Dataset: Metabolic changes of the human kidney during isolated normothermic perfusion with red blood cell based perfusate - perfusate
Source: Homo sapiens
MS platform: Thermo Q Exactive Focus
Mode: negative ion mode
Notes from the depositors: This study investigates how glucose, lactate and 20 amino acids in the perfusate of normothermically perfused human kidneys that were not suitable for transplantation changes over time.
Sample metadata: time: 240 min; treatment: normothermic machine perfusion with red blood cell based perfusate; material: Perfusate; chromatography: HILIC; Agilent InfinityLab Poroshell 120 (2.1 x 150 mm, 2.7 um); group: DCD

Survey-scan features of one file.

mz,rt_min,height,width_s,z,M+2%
161.935,3.97,2.3e5,26,-,-
437.972,3.97,5.0e4,37,-,-
315.893,3.97,3.9e4,20,-,-
201.983,3.97,1.0e5,32,-,-
333.040,3.97,7.8e4,21,-,-
162.934,3.97,5.0e4,25,-,-
113.048,3.97,4.2e4,17,-,-
175.047,4.02,1.8e5,24,-,-
228.963,4.02,3.0e4,32,-,-
277.059,4.03,1.4e5,35,-,-
229.119,4.03,7.7e4,46,-,-
268.801,4.03,6.6e4,29,-,-
270.798,4.03,5.0e4,29,-,-
152.883,4.03,1.5e5,48,-,-
380.013,4.04,1.5e5,51,-,-
210.842,4.04,6.7e4,37,-,-
439.969,4.06,5.2e4,36,-,-
382.010,4.07,1.1e5,47,-,-
192.911,4.07,9.4e4,51,-,-
196.903,4.07,7.3e4,46,-,-
226.996,4.08,7.2e4,51,-,-
217.030,4.08,4.1e4,36,-,-
157.027,4.08,3.0e4,25,-,-
117.056,4.10,1.7e5,40,-,-
181.072,4.11,5.3e4,36,-,-
125.024,4.12,4.2e4,37,-,-
157.976,4.14,8.5e4,32,-,-
243.135,4.16,3.1e4,44,-,-
138.890,4.18,7.2e4,48,-,-
214.022,4.18,6.8e4,21,-,-
121.944,4.19,2.0e5,48,-,-
124.984,4.19,9.2e4,30,-,-
155.865,4.19,4.1e4,30,-,-
304.078,4.19,3.7e4,41,-,-
151.040,4.19,3.6e4,79,-,-
209.949,4.20,4.4e4,21,-,-
153.868,4.21,6.1e4,31,-,-
129.019,4.23,3.5e4,67,-,-
256.994,4.24,3.3e4,23,-,-
134.852,4.24,3.2e4,23,-,-
216.854,4.25,1.2e5,175,-,-
130.992,4.25,2.9e4,35,-,-
134.936,4.26,3.3e4,15,-,-
105.019,4.27,3.6e4,4,-,-
217.854,4.27,2.9e4,113,-,-
186.077,4.28,5.8e4,25,-,-
357.937,4.29,4.4e4,42,-,-
81.046,4.29,5.8e4,241,-,-
187.051,4.30,3.0e4,78,-,-
178.051,4.31,7.8e4,29,-,-
233.918,4.31,2.9e4,34,-,-
179.902,4.32,3.6e4,48,-,-
148.970,4.35,3.8e4,40,-,-
143.868,4.36,3.3e4,49,-,-
193.854,4.39,1.2e5,64,-,-
226.057,4.40,7.2e4,44,-,-
174.887,4.40,4.6e4,56,-,-
177.905,4.41,5.7e4,61,-,-
243.062,4.41,5.1e4,59,-,-
195.851,4.41,2.8e4,47,-,-
204.924,4.50,2.7e4,78,-,-
407.033,4.52,4.8e4,102,-,-
214.047,4.52,4.0e4,88,-,-
239.092,4.53,4.4e4,25,-,-
201.906,4.58,3.7e4,75,-,-
223.082,4.65,2.5e5,44,-,-
147.005,4.67,4.9e4,72,-,-
119.069,4.69,2.8e4,30,-,-
163.061,4.75,5.1e4,37,-,-
127.001,4.79,1.5e5,77,-,-
220.873,4.83,5.3e4,65,-,-
119.070,4.84,3.0e4,17,-,-
99.006,4.86,4.9e4,60,-,-
123.056,4.88,2.2e5,154,-,-
323.058,4.93,3.7e4,42,-,-
176.983,4.96,4.4e4,46,-,-
267.073,4.97,4.4e4,44,-,-
152.939,4.97,3.3e4,51,-,-
119.070,5.00,2.8e4,15,-,-
192.856,5.02,5.4e4,67,-,-
247.892,5.02,3.2e4,41,-,-
105.017,5.03,4.2e4,42,-,-
85.999,5.04,1.1e5,288,-,-
218.876,5.13,1.6e5,66,-,-
245.895,5.15,2.2e5,54,-,-
89.047,5.15,3.1e4,3,-,-
221.067,5.16,2.8e4,7,-,-
344.037,5.18,2.7e4,47,-,-
115.040,5.19,1.4e5,51,-,-
89.047,5.23,4.0e4,3,-,-
96.986,5.23,8.8e4,298,-,-
89.002,5.24,4.7e4,4,-,-
221.104,5.25,1.9e5,313,-,-
183.934,5.26,5.2e4,81,-,-
137.072,5.29,5.0e4,250,-,-
209.129,5.29,3.0e4,140,-,-
210.088,5.30,1.5e5,228,-,-
89.002,5.31,7.0e4,3,-,-
89.046,5.39,9.1e4,2,-,-
147.066,5.40,1.0e5,61,-,-
89.046,5.40,1.5e5,5,-,-
89.001,5.43,1.6e5,4,-,-
134.080,5.43,4.5e4,109,-,-
141.067,5.43,2.8e4,11,-,-
89.042,5.45,3.0e4,6,-,-
213.004,5.46,5.9e4,48,-,-
92.034,5.47,3.4e4,1,-,-
333.131,5.48,4.2e4,128,-,-
92.034,5.49,3.3e4,3,-,-
83.025,5.50,2.9e4,194,-,-
231.068,5.50,2.7e4,27,-,-
150.112,5.50,3.0e4,121,-,-
175.124,5.51,7.1e4,284,-,-
161.913,5.52,1.7e5,139,-,-
89.047,5.52,1.7e5,6,-,-
161.108,5.52,1.1e5,278,-,-
157.012,5.52,9.3e4,95,-,-
163.008,5.52,4.1e4,240,-,-
187.001,5.52,3.6e4,55,-,-
148.096,5.53,1.1e5,277,-,-
202.041,5.54,6.5e4,31,-,-
192.078,5.54,5.2e4,223,-,-
276.135,5.54,3.2e4,25,-,-
172.088,5.55,1.4e5,311,-,-
194.093,5.55,5.8e4,246,-,-
215.138,5.55,5.1e4,228,-,-
373.963,5.56,3.1e4,5,-,-
239.103,5.56,4.1e4,36,-,-
179.034,5.57,4.0e4,51,-,-
222.107,5.57,2.8e4,67,-,-
119.947,5.58,2.0e5,101,-,-
115.921,5.58,6.0e4,65,-,-
89.046,5.60,1.9e5,5,-,-
349.074,5.60,1.7e5,197,1,12
174.056,5.60,9.9e4,26,-,-
135.027,5.60,8.8e4,40,-,-
378.106,5.60,2.7e4,32,-,-
189.046,5.60,1.8e5,37,1,-
269.248,5.60,6.7e4,270,-,-
313.051,5.60,5.6e4,25,-,-
253.119,5.60,5.0e4,35,-,-
92.034,5.60,3.8e4,5,-,-
224.104,5.60,3.4e4,148,-,-
148.980,5.61,1.6e5,55,-,-
173.006,5.61,3.1e4,35,-,-
392.959,5.61,3.8e4,22,-,-
346.944,5.61,3.6e4,37,-,-
217.012,5.62,6.7e4,35,-,-
89.002,5.62,1.9e5,6,-,-
126.998,5.62,3.8e4,40,-,-
89.042,5.63,4.2e4,7,-,-
186.972,5.63,3.2e4,14,-,-
115.021,5.64,2.4e5,59,-,-
174.002,5.64,1.8e5,59,-,-
89.047,5.64,1.9e5,2,-,-
288.986,5.64,1.9e5,40,-,-
125.001,5.64,1.2e5,52,-,-
167.837,5.64,1.1e5,35,-,-
172.031,5.64,5.4e4,43,-,-
118.005,5.64,4.7e4,312,-,-
130.066,5.65,3.5e4,21,-,-
89.002,5.65,1.7e5,6,-,-
151.061,5.65,6.3e4,70,-,-
174.040,5.66,5.5e4,43,-,-
243.968,5.67,4.0e4,42,-,-
319.152,5.67,4.5e4,213,-,-
377.113,5.68,4.9e4,35,-,-
114.024,5.68,4.6e4,37,-,-
270.975,5.68,4.4e4,33,-,-
150.075,5.68,3.9e4,231,-,-
188.949,5.68,8.7e4,46,-,-
161.072,5.68,4.7e4,227,-,-
158.956,5.69,9.1e4,268,-,-
71.014,5.69,3.2e4,12,-,-
205.052,5.69,3.1e4,28,-,-
221.012,5.69,3.3e4,24,-,-
186.975,5.70,3.8e4,19,-,-
189.140,5.71,1.0e5,292,-,-
92.034,5.71,4.9e4,4,-,-
258.997,5.71,4.4e4,42,-,-
186.923,5.71,2.8e4,42,-,-
132.035,5.72,5.1e4,80,-,-
151.042,5.72,5.1e4,31,-,-
186.975,5.73,3.9e4,12,-,-
162.957,5.73,3.1e4,39,-,-
187.111,5.73,3.1e4,29,-,-
192.998,5.73,4.2e4,26,-,-
134.031,5.73,2.9e4,23,-,-
92.034,5.74,3.9e4,5,-,-
211.008,5.74,3.5e4,31,-,-
287.989,5.75,5.1e4,32,-,-
188.049,5.76,4.4e4,4,-,-
236.009,5.76,3.1e4,37,-,-
133.031,5.76,1.8e5,89,-,-
164.091,5.76,5.7e4,216,-,-
241.030,5.76,3.5e4,40,-,-
159.075,5.79,7.9e4,273,-,-
214.946,5.79,7.0e4,38,-,-
251.115,5.79,5.6e4,33,-,-
89.007,5.79,4.0e4,6,-,-
